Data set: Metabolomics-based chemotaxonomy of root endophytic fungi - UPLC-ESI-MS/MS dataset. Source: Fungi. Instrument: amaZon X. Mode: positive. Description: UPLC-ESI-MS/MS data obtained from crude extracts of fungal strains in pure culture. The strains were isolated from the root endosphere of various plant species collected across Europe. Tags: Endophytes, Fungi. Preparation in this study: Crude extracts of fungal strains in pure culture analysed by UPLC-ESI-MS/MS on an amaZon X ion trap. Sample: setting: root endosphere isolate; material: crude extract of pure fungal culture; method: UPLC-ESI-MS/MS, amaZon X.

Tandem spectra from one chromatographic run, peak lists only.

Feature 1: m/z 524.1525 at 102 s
293.924(5.1)
330.976(13.0)
332.010(4.8)
347.984(4.6)
349.017(35.2)
350.040(10.4)
366.027(17.3)
367.054(4.6)
402.022(4.0)
460.054(4.4)
470.142(3.9)
477.802(4.8)
478.069(3.5)
488.000(9.5)
488.212(3.6)
506.050(100.0)
507.018(26.7)
508.047(5.3)

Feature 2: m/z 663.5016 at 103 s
334.079(12.2)
406.960(6.7)
495.141(27.5)
495.910(7.5)
496.215(13.2)
549.216(7.8)
551.215(69.6)
551.429(9.5)
552.238(34.8)
553.213(9.6)
573.209(11.8)
577.774(11.3)
583.084(7.4)
585.752(12.2)
607.336(100.0)
608.231(18.3)
609.065(7.0)
654.278(11.4)

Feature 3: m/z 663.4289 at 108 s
336.152(7.3)
495.177(12.9)
496.194(12.4)
496.362(7.3)
497.207(7.3)
537.804(9.0)
549.089(10.2)
551.231(72.0)
551.454(11.1)
552.315(19.2)
562.117(9.0)
575.145(9.0)
607.300(100.0)
608.334(40.1)
617.899(6.4)
618.741(8.1)
634.867(8.3)
660.772(7.3)

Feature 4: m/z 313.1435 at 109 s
103.030(23.8)
112.873(15.6)
123.022(14.9)
190.962(20.6)
203.147(14.0)
221.161(19.0)
227.156(29.1)
234.960(15.7)
242.178(15.5)
245.053(18.2)
257.126(32.9)
269.959(21.5)
271.096(36.7)
279.225(25.5)
285.112(39.0)
295.829(22.2)
296.266(100.0)
296.899(14.6)

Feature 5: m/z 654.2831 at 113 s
196.033(100.0)
210.127(49.1)
214.133(55.9)
228.137(37.9)
285.988(43.0)
327.096(33.8)
390.303(33.7)
488.650(47.9)
495.197(59.5)
536.246(34.9)
544.179(39.2)
546.459(41.0)
596.084(36.3)
607.941(55.1)
608.871(31.9)
610.054(31.8)
635.449(40.4)
635.806(44.9)

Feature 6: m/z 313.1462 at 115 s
123.054(32.8)
131.116(28.0)
172.179(21.7)
173.993(33.6)
187.099(22.5)
205.084(20.8)
212.118(20.4)
224.959(22.3)
225.185(21.5)
229.146(23.1)
257.064(60.5)
269.032(49.7)
276.029(29.6)
277.121(27.9)
294.246(39.7)
296.250(100.0)
297.040(31.3)
306.851(34.8)

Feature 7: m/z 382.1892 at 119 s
132.063(24.6)
132.989(24.5)
140.883(9.8)
158.075(10.4)
176.087(100.0)
177.031(10.1)
207.041(72.7)
244.147(8.3)
287.959(9.3)
291.992(10.7)
310.218(8.8)
336.101(15.4)
337.190(12.5)
363.113(9.6)
364.199(17.7)
364.986(9.6)
365.310(8.3)
366.191(8.4)

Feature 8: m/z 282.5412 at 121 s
136.986(12.6)
139.087(9.7)
149.006(11.9)
157.022(9.7)
163.133(19.2)
177.111(18.4)
181.108(8.7)
191.139(19.1)
213.063(14.3)
224.976(24.6)
240.089(8.8)
245.164(17.2)
247.174(100.0)
248.202(18.7)
263.238(49.0)
263.952(18.0)
265.199(96.3)
266.230(25.3)

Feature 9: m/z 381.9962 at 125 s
133.024(16.1)
139.999(12.7)
141.068(11.4)
158.041(14.7)
164.009(7.9)
176.061(100.0)
207.022(39.9)
224.022(7.2)
254.165(7.1)
268.084(7.6)
278.106(8.9)
312.141(9.7)
334.141(43.5)
335.189(12.6)
336.038(15.0)
339.146(11.2)
347.123(8.0)
363.146(9.7)

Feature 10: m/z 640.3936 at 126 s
196.148(91.6)
309.970(40.1)
390.959(34.4)
427.220(90.1)
512.866(37.4)
527.299(66.2)
528.308(37.6)
543.221(43.7)
546.085(42.3)
599.579(35.4)
604.405(54.7)
604.592(42.2)
605.141(45.6)
605.805(35.5)
612.246(100.0)
621.086(40.6)
622.305(43.8)
622.872(50.9)

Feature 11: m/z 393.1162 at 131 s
148.988(68.6)
167.073(22.0)
173.009(24.4)
251.156(46.9)
265.132(23.6)
267.062(23.0)
268.107(100.0)
269.152(32.6)
279.061(59.5)
295.164(26.0)
321.150(21.4)
335.052(40.5)
372.333(21.0)
374.205(34.7)
375.716(25.6)
376.048(21.6)
376.299(58.5)
377.204(15.6)

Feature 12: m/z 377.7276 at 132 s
135.140(13.0)
154.984(13.2)
157.024(20.9)
159.042(19.1)
171.082(28.1)
209.075(13.4)
211.091(21.4)
227.053(14.2)
251.114(100.0)
253.144(83.5)
291.053(20.4)
294.116(17.1)
295.096(16.7)
309.203(13.0)
345.866(15.0)
358.874(23.1)
359.119(14.1)
361.159(23.5)

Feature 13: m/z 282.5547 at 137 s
109.099(7.8)
134.961(22.5)
149.090(21.8)
151.085(13.3)
164.076(9.3)
177.107(9.3)
184.115(7.8)
225.178(8.6)
241.108(8.9)
245.095(10.0)
246.135(8.4)
247.178(95.7)
248.247(25.0)
263.180(33.0)
264.162(21.6)
265.236(100.0)
266.282(15.1)
280.741(8.6)

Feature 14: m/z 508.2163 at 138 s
310.050(7.7)
314.036(6.3)
330.002(6.1)
331.005(37.2)
332.062(14.2)
332.991(6.8)
348.013(6.3)
349.044(43.9)
350.054(22.0)
366.083(7.5)
446.149(6.2)
454.051(6.0)
455.128(9.4)
472.120(10.6)
486.272(4.8)
490.050(100.0)
491.045(27.8)
492.078(6.0)

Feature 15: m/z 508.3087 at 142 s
310.183(5.0)
331.008(25.9)
332.019(10.3)
333.013(8.3)
349.041(39.9)
350.073(29.5)
366.039(5.8)
418.082(5.6)
444.008(5.9)
447.042(6.1)
461.032(5.0)
462.055(10.3)
472.034(18.3)
473.027(4.9)
487.716(5.7)
490.030(100.0)
491.073(32.8)
492.074(11.3)

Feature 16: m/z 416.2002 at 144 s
285.974(49.0)
287.020(14.3)
298.041(27.5)
369.041(7.7)
369.990(100.0)
370.949(30.0)
371.177(13.1)
388.042(92.6)
388.377(47.4)
388.738(49.6)
389.153(52.7)
389.353(14.6)
389.845(10.7)
390.104(9.1)
390.691(18.7)
392.671(7.3)
393.293(7.6)
399.244(8.0)

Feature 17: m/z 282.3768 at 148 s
123.030(7.2)
135.059(16.8)
143.048(18.4)
149.055(9.5)
151.152(11.3)
159.167(8.5)
164.973(9.2)
171.022(11.7)
195.125(7.8)
209.138(9.0)
245.204(9.3)
247.239(100.0)
248.047(10.2)
248.283(17.2)
263.148(31.0)
264.112(8.6)
265.212(96.9)
278.799(7.3)

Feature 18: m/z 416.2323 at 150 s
285.941(49.0)
286.974(24.7)
297.993(30.4)
305.676(21.3)
370.022(72.0)
371.025(23.6)
387.777(30.0)
388.159(98.8)
388.782(100.0)
389.379(58.2)
390.004(20.8)
391.770(26.6)
392.877(44.8)
394.006(22.0)
394.721(37.9)
397.050(30.8)
399.077(27.4)
413.310(19.9)

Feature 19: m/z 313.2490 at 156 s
117.046(38.1)
133.072(26.9)
149.053(56.1)
159.095(31.6)
177.062(26.5)
181.022(39.2)
190.840(29.7)
212.098(24.2)
217.209(37.7)
221.060(28.3)
238.994(100.0)
253.046(45.6)
267.143(54.6)
267.959(40.2)
292.274(23.7)
293.245(56.7)
294.139(50.5)
297.222(26.6)

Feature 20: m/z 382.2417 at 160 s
132.017(40.8)
158.091(25.7)
176.036(100.0)
177.052(17.7)
184.021(11.0)
206.991(32.9)
208.025(14.7)
215.875(15.3)
249.135(17.1)
296.141(21.8)
315.369(15.5)
335.050(16.9)
336.058(34.9)
337.023(11.6)
357.777(11.7)
364.204(12.0)
365.083(18.5)
369.188(12.5)

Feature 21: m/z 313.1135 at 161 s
109.115(18.6)
133.091(14.7)
148.991(17.2)
166.166(14.5)
195.082(26.3)
196.010(13.2)
230.022(13.4)
234.961(16.1)
239.273(16.3)
258.093(15.3)
262.981(100.0)
267.096(48.6)
281.040(81.0)
292.966(37.0)
293.910(31.3)
295.275(18.0)
295.982(19.1)
296.284(94.0)

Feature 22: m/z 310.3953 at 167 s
129.147(3.4)
131.083(5.5)
165.150(6.2)
176.985(7.3)
194.959(6.4)
195.890(4.7)
205.043(3.9)
223.031(8.5)
234.078(7.8)
245.970(12.5)
262.014(100.0)
263.018(15.1)
264.129(3.2)
274.003(3.3)
280.034(37.2)
291.039(3.7)
292.006(8.9)
298.709(4.3)

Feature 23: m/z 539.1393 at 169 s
227.912(23.3)
285.943(58.9)
343.710(22.9)
369.970(32.4)
381.015(45.5)
381.889(30.5)
386.031(100.0)
387.055(60.5)
445.491(33.5)
459.869(25.4)
476.991(25.3)
493.773(26.5)
494.838(32.1)
496.120(25.0)
521.225(34.2)
521.961(47.7)
522.895(49.6)
530.087(22.7)

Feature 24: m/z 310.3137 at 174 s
127.084(8.5)
195.063(32.2)
231.084(10.2)
233.986(11.3)
237.155(7.7)
245.993(17.9)
246.187(8.3)
262.050(100.0)
262.979(36.1)
265.053(11.1)
273.079(15.1)
274.019(13.1)
280.088(35.4)
280.974(8.9)
283.224(12.5)
290.975(26.2)
291.956(25.6)
292.992(18.4)

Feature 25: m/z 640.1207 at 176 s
196.092(100.0)
197.159(44.8)
214.134(38.2)
275.178(26.0)
429.993(34.7)
510.147(38.8)
519.632(26.8)
526.873(26.9)
534.849(40.7)
585.147(25.6)
601.041(28.4)
603.319(33.2)
604.905(28.0)
622.525(54.4)
623.136(47.6)
627.959(40.4)
629.802(33.7)
631.804(25.3)

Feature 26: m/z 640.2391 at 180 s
196.137(100.0)
214.146(31.7)
315.084(21.8)
340.241(22.7)
427.303(33.3)
508.523(24.4)
528.273(35.9)
531.743(23.7)
538.213(25.9)
560.680(21.4)
573.929(30.0)
575.241(23.5)
577.647(23.5)
578.209(21.9)
595.960(22.4)
602.052(25.9)
611.273(20.4)
624.112(30.5)

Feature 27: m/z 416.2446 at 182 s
172.015(24.5)
228.057(33.5)
232.898(25.7)
245.099(100.0)
246.091(67.3)
329.087(26.5)
338.065(27.8)
347.133(42.5)
368.880(39.6)
369.094(23.8)
377.119(27.5)
378.803(31.4)
390.835(27.0)
392.136(30.1)
394.738(74.2)
396.914(55.4)
397.120(29.0)
398.224(32.5)

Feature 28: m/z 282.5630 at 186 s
114.109(8.9)
135.090(14.3)
149.108(13.1)
171.067(9.4)
177.135(13.3)
183.053(11.8)
184.022(18.0)
184.991(17.3)
191.143(20.6)
205.065(18.8)
212.209(14.3)
245.240(12.3)
246.140(12.5)
247.146(94.9)
248.153(11.8)
263.202(27.0)
265.245(100.0)
266.135(30.6)

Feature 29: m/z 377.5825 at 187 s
157.090(27.6)
195.012(8.8)
197.080(32.7)
237.070(8.6)
249.993(9.0)
251.161(100.0)
252.121(10.6)
278.022(10.2)
289.209(9.2)
293.103(17.7)
309.263(19.4)
313.865(11.5)
339.953(15.4)
349.078(10.1)
355.326(9.0)
359.042(23.9)
361.074(11.0)
361.369(8.7)

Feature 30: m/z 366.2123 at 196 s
125.104(11.5)
132.020(15.2)
133.009(9.8)
142.061(36.4)
143.017(5.4)
160.073(100.0)
161.044(15.2)
162.106(3.2)
175.053(4.1)
190.099(5.0)
207.037(40.1)
264.079(3.3)
307.172(4.4)
343.678(4.6)
347.161(3.3)
348.105(10.0)
348.971(3.6)
349.165(4.1)

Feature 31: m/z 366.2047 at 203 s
132.996(19.5)
134.064(19.2)
141.177(22.4)
142.051(31.4)
160.087(100.0)
190.007(28.8)
194.959(25.7)
207.040(26.8)
220.053(19.2)
251.091(19.6)
265.022(19.5)
298.678(31.8)
316.991(19.9)
344.682(17.5)
347.066(83.9)
348.074(56.7)
348.727(18.8)
363.915(23.6)

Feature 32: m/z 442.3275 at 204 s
266.210(38.9)
309.084(40.5)
309.966(56.5)
318.992(40.2)
334.211(47.2)
380.112(64.5)
382.058(65.7)
386.397(48.4)
396.891(65.7)
398.039(84.0)
401.113(41.2)
409.116(40.9)
413.654(51.2)
415.008(59.1)
424.106(87.3)
425.041(100.0)
425.958(49.5)
439.534(66.8)

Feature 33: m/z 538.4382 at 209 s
404.935(2.3)
446.044(17.7)
447.098(4.6)
474.006(5.3)
474.953(5.4)
489.009(4.0)
504.975(2.9)
506.021(100.0)
506.606(2.7)
506.999(31.1)
507.934(2.2)
519.129(2.4)
520.164(2.2)
521.948(2.5)

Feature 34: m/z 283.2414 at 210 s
137.035(5.1)
151.088(6.6)
164.178(5.0)
177.123(12.8)
182.928(5.3)
191.078(12.8)
197.134(5.2)
245.266(5.1)
247.182(59.5)
251.089(5.8)
255.865(6.3)
263.209(17.7)
264.161(6.3)
265.196(100.0)
266.062(8.8)
266.229(9.2)
266.967(6.5)
279.147(7.4)

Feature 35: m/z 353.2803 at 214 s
148.105(3.7)
206.023(4.4)
208.011(5.3)
218.999(3.8)
220.023(3.9)
223.030(28.4)
224.090(7.4)
233.030(3.5)
238.020(100.0)
238.988(12.5)
292.959(15.9)
293.132(2.7)
293.992(2.3)
307.074(11.4)
321.010(6.9)
334.131(14.8)
335.058(69.5)
336.074(17.2)

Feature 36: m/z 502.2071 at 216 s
215.991(16.1)
334.178(19.8)
337.075(17.6)
338.991(15.7)
402.123(21.9)
414.015(15.0)
439.153(20.5)
456.397(19.5)
466.936(44.6)
472.023(19.5)
473.400(17.5)
474.546(19.2)
482.966(22.7)
483.943(100.0)
484.963(30.8)
485.176(19.5)
485.831(17.8)
491.274(22.1)

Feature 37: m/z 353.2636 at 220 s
207.994(14.9)
214.955(9.9)
223.020(21.7)
238.020(100.0)
239.029(7.8)
248.084(8.6)
263.922(12.2)
292.973(19.7)
304.178(13.4)
307.083(15.4)
310.160(7.3)
322.088(9.2)
332.066(9.8)
334.089(85.2)
335.055(74.8)
336.128(9.7)
340.265(12.6)
342.053(10.9)

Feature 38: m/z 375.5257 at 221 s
154.961(18.3)
160.928(16.1)
173.959(22.2)
196.951(14.3)
207.026(25.4)
223.046(22.4)
226.079(17.3)
239.993(17.4)
250.099(18.0)
251.190(58.3)
273.053(18.6)
312.162(17.0)
313.999(15.2)
347.025(23.0)
348.176(17.0)
356.007(21.2)
357.163(100.0)
361.210(15.0)

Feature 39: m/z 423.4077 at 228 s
262.866(43.9)
264.022(25.6)
290.866(35.7)
313.322(47.5)
356.053(25.2)
363.905(30.8)
365.102(33.2)
380.027(28.1)
380.979(61.5)
381.960(27.7)
391.911(42.1)
399.932(32.3)
400.379(30.9)
403.183(29.3)
405.994(61.5)
407.034(100.0)
407.259(39.9)
412.471(25.3)

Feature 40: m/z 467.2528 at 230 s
280.334(21.4)
353.157(22.3)
390.179(28.8)
405.151(26.0)
406.272(22.7)
407.951(28.8)
423.087(26.9)
425.816(37.2)
427.399(29.9)
434.202(20.9)
439.366(24.0)
447.288(26.4)
449.062(100.0)
449.396(24.0)
449.915(26.3)
450.202(37.3)
450.997(50.0)
455.962(20.9)

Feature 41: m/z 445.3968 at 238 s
133.065(100.0)
145.085(29.4)
176.988(49.9)
189.064(47.1)
195.073(46.4)
215.091(40.2)
221.095(31.7)
239.098(37.5)
251.051(64.6)
295.118(27.1)
339.114(40.1)
357.188(64.1)
384.994(29.7)
401.091(61.1)
426.060(44.1)
426.965(46.7)
427.286(27.4)
428.164(31.7)

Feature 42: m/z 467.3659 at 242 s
305.039(37.1)
313.005(43.9)
317.107(46.2)
350.241(42.8)
384.210(42.7)
407.202(43.2)
408.075(56.0)
408.845(53.4)
409.236(37.0)
424.075(55.6)
426.897(36.7)
436.823(37.8)
437.179(38.0)
444.063(53.3)
448.075(100.0)
449.177(61.6)
451.088(47.1)
456.491(53.3)

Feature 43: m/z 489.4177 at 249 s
145.043(24.4)
177.030(52.4)
195.096(23.1)
207.047(41.6)
215.108(53.1)
221.050(27.4)
239.132(61.7)
251.199(38.3)
283.167(61.5)
284.087(34.8)
295.113(57.6)
339.198(45.6)
383.180(40.5)
401.225(68.2)
444.064(26.4)
445.258(100.0)
446.081(29.9)
471.173(44.7)

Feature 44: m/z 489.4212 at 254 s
239.054(36.0)
251.051(37.3)
295.024(27.7)
327.231(59.6)
334.161(27.1)
383.142(58.6)
402.236(53.3)
426.061(40.4)
426.994(44.9)
430.083(100.0)
445.183(35.3)
457.014(31.2)
458.081(26.1)
459.093(31.6)
469.901(33.0)
470.954(31.9)
472.078(41.1)
473.022(32.6)

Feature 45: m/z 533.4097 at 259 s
170.928(18.2)
177.047(100.0)
215.096(63.9)
221.026(31.0)
239.056(19.1)
251.070(20.8)
283.067(22.2)
295.130(51.2)
327.156(19.5)
339.080(41.8)
383.155(42.4)
427.211(28.6)
445.202(39.0)
489.189(36.8)
490.121(29.1)
497.111(19.6)
501.021(17.6)
515.048(33.0)

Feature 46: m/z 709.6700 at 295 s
387.149(100.0)
568.007(41.9)
571.379(42.3)
600.147(41.1)
617.948(38.7)
644.236(40.9)
649.081(40.7)
649.986(58.5)
655.911(51.3)
671.983(86.7)
672.878(46.0)
674.049(80.7)
684.874(44.1)
690.061(49.2)
690.315(64.1)
690.777(74.8)
691.266(69.8)
692.037(83.3)

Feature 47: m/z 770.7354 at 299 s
283.175(5.6)
334.028(4.9)
707.274(4.0)
709.152(3.0)
713.085(4.9)
722.695(3.2)
723.088(5.6)
725.931(4.2)
737.668(3.8)
750.808(8.3)
751.100(3.3)
751.912(10.1)
752.161(4.6)
752.686(9.4)
753.333(100.0)
753.959(6.3)
754.337(30.2)
761.522(4.1)

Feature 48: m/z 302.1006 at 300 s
102.116(14.6)
130.130(20.0)
171.080(22.0)
173.990(14.1)
213.993(17.1)
238.008(13.0)
238.928(18.1)
243.050(19.5)
255.123(21.0)
255.985(25.0)
259.117(20.8)
264.944(28.0)
272.805(21.4)
274.173(17.5)
282.046(16.2)
283.097(100.0)
283.928(36.3)
284.089(39.3)

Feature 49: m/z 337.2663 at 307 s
132.096(3.8)
133.009(4.5)
159.967(2.9)
162.069(2.6)
190.032(6.6)
192.048(7.2)
203.043(3.7)
207.066(21.4)
207.995(5.1)
217.000(6.4)
221.057(5.7)
222.012(72.8)
223.048(8.2)
276.982(20.2)
291.065(8.4)
305.005(4.5)
319.057(100.0)
320.057(17.7)

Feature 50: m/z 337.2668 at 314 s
132.058(5.4)
133.016(5.2)
160.049(2.8)
190.009(3.3)
192.062(4.2)
203.103(3.9)
207.031(29.2)
208.001(5.5)
217.024(5.0)
221.080(6.4)
222.057(75.1)
223.044(8.7)
277.028(15.2)
278.005(2.8)
291.033(8.9)
305.051(6.2)
319.082(100.0)
320.068(14.2)

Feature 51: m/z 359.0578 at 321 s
132.008(31.4)
136.990(31.1)
145.017(44.3)
151.002(34.2)
153.090(19.2)
154.027(76.0)
186.988(19.5)
192.051(22.4)
202.027(32.2)
206.012(24.0)
206.978(100.0)
212.991(38.0)
229.027(50.0)
237.060(38.5)
269.985(38.3)
295.018(63.2)
327.016(94.2)
341.154(54.7)

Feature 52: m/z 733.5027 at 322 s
410.105(7.6)
498.110(7.5)
553.089(10.7)
621.018(7.2)
646.852(7.3)
683.188(7.8)
686.143(12.7)
686.867(8.6)
688.016(10.8)
696.046(16.1)
698.083(11.6)
700.093(7.7)
701.386(7.5)
713.946(21.3)
714.269(11.6)
715.114(16.6)
716.014(18.3)
731.353(100.0)

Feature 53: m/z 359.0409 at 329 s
136.997(18.4)
145.006(19.2)
153.086(18.2)
153.970(67.3)
165.974(19.1)
192.005(27.5)
206.045(22.4)
207.028(100.0)
212.931(24.2)
240.924(21.9)
270.005(26.4)
286.001(55.5)
287.036(19.1)
295.018(63.1)
309.946(21.0)
327.031(77.5)
328.034(29.2)
341.233(25.4)

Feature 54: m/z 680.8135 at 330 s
285.045(4.5)
327.070(3.1)
329.075(3.3)
343.047(96.2)
344.027(13.9)
345.109(49.0)
357.168(4.3)
359.058(100.0)
360.051(13.6)
373.050(20.1)
374.013(3.9)
375.048(9.0)
605.983(3.9)
619.997(3.2)
644.108(3.2)
661.019(4.3)
662.014(4.9)
665.245(9.4)

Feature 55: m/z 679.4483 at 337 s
329.066(4.4)
343.034(54.9)
343.993(14.3)
344.997(6.8)
357.135(15.2)
358.194(5.3)
359.056(100.0)
360.063(16.0)
389.120(3.9)
427.208(4.0)
619.017(4.1)
621.003(4.7)
629.908(4.1)
633.973(4.4)
650.033(4.0)
660.129(6.5)
661.104(5.3)
661.982(8.1)

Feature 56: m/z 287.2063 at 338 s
167.063(21.7)
175.076(13.2)
202.990(15.8)
213.204(23.8)
227.210(29.0)
228.044(20.3)
231.049(23.8)
241.147(16.2)
244.042(76.8)
251.116(22.7)
255.053(16.4)
259.094(71.2)
262.772(22.5)
267.178(30.4)
268.052(100.0)
269.094(35.1)
270.060(13.5)
276.897(16.7)

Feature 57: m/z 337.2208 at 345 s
132.015(4.3)
133.046(4.8)
190.058(8.1)
192.036(6.6)
203.049(2.7)
207.033(27.4)
208.040(7.1)
216.937(2.4)
221.076(7.1)
222.040(74.3)
223.031(6.6)
277.010(16.0)
291.104(13.5)
292.125(5.7)
305.004(6.6)
317.111(2.3)
319.078(100.0)
320.054(20.9)

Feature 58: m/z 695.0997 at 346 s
343.066(13.0)
357.118(8.1)
359.077(100.0)
360.079(15.8)

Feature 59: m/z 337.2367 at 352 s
132.050(4.5)
133.021(6.2)
190.052(5.8)
192.052(5.9)
203.062(4.4)
207.005(28.0)
208.104(3.4)
217.015(5.8)
221.010(5.5)
222.038(76.4)
223.105(11.0)
238.028(3.4)
276.995(14.6)
291.108(9.1)
303.005(4.0)
305.051(5.1)
319.073(100.0)
320.082(15.0)

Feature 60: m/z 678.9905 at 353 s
228.019(3.0)
267.961(2.8)
343.016(100.0)
344.023(13.8)
357.192(8.2)
359.080(64.3)
360.076(7.1)
